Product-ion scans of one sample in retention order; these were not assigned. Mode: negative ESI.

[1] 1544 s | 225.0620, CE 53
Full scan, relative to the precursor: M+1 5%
60.035:19 61.988:100 87.926:45 91.989:23 104.929:88 105.938:25 125.974:23 195.130:24

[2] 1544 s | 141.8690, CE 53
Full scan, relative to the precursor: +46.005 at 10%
61.121:71 85.014:75 91.993:100

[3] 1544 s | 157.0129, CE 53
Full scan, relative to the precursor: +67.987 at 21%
73.346:26 84.942:21 89.025:100 92.814:25 111.032:23 137.319:25

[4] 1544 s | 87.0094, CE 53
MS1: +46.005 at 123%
57.822:80 65.459:91 80.343:100 81.331:92 83.555:78

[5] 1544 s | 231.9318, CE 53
61.988:100 64.002:5 79.917:5 91.992:8 99.927:9 115.954:6 214.892:6

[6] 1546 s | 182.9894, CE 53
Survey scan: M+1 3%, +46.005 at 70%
68.996:100 112.987:24

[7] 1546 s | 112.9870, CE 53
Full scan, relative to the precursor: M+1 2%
68.996:100 112.987:4

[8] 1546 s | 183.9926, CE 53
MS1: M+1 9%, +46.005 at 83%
57.976:16 64.989:6 68.996:100 69.999:51 91.992:12 113.990:17 154.939:6

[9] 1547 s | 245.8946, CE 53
61.988:100

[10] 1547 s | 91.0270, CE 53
51.047:93 71.349:85 86.732:100 88.887:97

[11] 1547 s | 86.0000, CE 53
50.394:16 56.800:16 69.355:19 86.000:100

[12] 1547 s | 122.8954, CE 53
53.794:65 60.643:69 74.235:71 74.978:88 79.954:100 86.836:97 97.417:93 122.896:83

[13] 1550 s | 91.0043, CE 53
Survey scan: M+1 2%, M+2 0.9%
57.860:100 61.364:99 64.139:99

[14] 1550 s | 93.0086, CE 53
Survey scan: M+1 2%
52.966:58 65.014:100 87.924:72 93.010:91

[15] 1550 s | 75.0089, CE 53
56.276:8 61.077:8 61.427:9 67.760:8 75.009:100

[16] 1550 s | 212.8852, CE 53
57.971:7 57.976:8 61.988:84 120.900:100 184.902:17

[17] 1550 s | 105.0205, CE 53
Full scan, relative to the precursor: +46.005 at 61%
53.808:14 59.014:100 64.610:22 101.052:20

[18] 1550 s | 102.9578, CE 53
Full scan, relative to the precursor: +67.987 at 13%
50.222:80 80.210:78 87.468:100 89.670:90 93.407:97

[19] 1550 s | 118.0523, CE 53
69.061:70 74.025:87 91.991:100 109.150:79

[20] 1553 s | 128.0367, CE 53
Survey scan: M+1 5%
61.588:8 65.435:7 82.852:9 83.819:8 95.687:8 104.520:9 126.422:8 128.037:100

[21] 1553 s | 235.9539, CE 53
61.988:100 66.008:6 91.992:12 180.789:7

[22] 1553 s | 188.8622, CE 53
61.988:100 81.946:7 91.991:10 124.893:20 142.869:18 151.082:8 160.881:18

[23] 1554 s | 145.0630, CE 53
72.648:71 73.817:70 91.990:100 98.066:78 136.922:73

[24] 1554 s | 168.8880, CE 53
59.042:32 61.988:100 70.084:28 91.991:34 122.896:65

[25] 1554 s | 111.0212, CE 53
78.959:85 87.071:63 87.996:61 111.022:100

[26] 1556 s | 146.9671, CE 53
61.988:100

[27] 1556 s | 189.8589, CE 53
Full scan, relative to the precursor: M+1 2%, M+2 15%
61.988:100 143.867:65 161.877:45 189.859:7

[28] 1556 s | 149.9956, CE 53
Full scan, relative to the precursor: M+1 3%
91.991:100 96.022:53 106.006:64 149.996:81

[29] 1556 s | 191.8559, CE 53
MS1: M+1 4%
61.988:100 63.993:3 71.059:4 88.931:4 100.085:4 123.076:3 145.863:55 163.874:34 169.030:3

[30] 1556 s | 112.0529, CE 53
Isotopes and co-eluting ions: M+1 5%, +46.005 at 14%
57.499:8 60.463:9 67.274:9 70.046:9 78.262:11 112.053:100

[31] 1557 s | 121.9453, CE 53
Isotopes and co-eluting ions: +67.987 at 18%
61.988:100 63.992:7 91.990:14 94.031:8

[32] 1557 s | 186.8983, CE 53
61.988:100 122.896:46 148.059:5 163.214:5 186.898:7

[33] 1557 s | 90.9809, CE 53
53.190:78 56.218:93 58.828:83 59.149:84 60.171:100

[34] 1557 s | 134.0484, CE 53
66.998:13 91.991:34 92.026:23 107.038:47 134.049:100

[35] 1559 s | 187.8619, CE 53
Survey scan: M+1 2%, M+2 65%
61.988:100 141.869:67 159.880:46 187.862:7

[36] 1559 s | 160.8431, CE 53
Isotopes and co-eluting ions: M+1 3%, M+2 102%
58.012:1 80.895:2 90.914:2 91.991:4 104.049:2 160.843:100

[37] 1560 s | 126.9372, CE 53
73.009:10 82.947:100 91.989:11

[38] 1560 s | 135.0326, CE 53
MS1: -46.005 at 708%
65.014:44 66.010:10 85.048:9 89.025:31 92.026:100 135.033:91

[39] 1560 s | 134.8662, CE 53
65.015:40 66.010:15 89.025:28 91.993:11 92.026:88 99.133:10 134.867:100

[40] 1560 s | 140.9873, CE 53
55.570:93 55.791:89 58.173:96 63.033:92 72.017:90 75.491:88 90.881:100

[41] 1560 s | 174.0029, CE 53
61.988:100 75.967:10 91.990:12 164.109:9

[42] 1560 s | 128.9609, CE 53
56.954:13 60.077:15 84.944:100 91.992:19 109.145:15

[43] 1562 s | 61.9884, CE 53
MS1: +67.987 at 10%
61.988:100

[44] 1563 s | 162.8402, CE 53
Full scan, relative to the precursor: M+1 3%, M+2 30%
61.988:28 91.992:3 118.872:3 162.840:100

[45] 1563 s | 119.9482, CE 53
61.988:100 91.990:3

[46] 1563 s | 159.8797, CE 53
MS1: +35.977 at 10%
61.988:73 134.030:11 141.869:100 159.880:65

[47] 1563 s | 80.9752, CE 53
55.546:100 65.071:88

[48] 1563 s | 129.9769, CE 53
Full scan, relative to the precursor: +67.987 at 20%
58.509:2 60.706:2 60.903:2 61.988:100 66.205:3 91.990:3

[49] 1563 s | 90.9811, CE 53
51.767:83 54.317:95 84.306:95 89.468:100

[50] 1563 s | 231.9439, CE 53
61.988:100 71.884:4 91.990:5 99.927:18 175.788:4 175.828:4

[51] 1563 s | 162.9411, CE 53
54.935:11 61.988:100 91.991:12 145.894:13

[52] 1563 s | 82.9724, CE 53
50.868:100

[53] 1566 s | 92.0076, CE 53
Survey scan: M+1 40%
56.287:100 59.325:96

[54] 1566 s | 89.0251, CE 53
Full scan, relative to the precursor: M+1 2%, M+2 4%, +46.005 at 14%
59.951:2 65.927:2 71.014:3 81.927:2 89.025:100

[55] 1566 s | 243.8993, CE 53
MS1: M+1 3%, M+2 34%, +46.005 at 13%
57.960:2 58.959:2 61.988:100 80.983:3 85.976:3 91.885:3 151.862:3

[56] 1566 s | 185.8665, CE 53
57.976:7 61.988:100 73.892:6 127.110:5 139.874:39 157.885:34

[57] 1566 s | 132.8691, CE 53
68.996:100 71.014:21 72.993:13 115.005:27 132.869:99

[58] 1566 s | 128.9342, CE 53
52.961:17 62.022:16 84.069:20 84.944:100 91.990:33

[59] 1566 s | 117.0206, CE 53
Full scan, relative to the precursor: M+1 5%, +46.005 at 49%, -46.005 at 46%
73.030:100 99.927:47 117.021:28

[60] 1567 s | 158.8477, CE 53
58.374:26 60.437:24 69.852:26 91.992:60 107.267:25 124.408:27 158.848:100

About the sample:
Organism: Mus musculus
MS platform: Thermo Q Exactive Orbitrap
Study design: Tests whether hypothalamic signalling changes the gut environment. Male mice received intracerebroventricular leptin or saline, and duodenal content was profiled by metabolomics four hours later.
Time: 4 h after injection
Material: duodenum intestinal content
Treatment: vehicle (saline)
This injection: chromatography: HILIC; Merck SeQuant ZIC-HILIC (150 x 2.1 mm, 5 µm); treatment group: Vehicle
Data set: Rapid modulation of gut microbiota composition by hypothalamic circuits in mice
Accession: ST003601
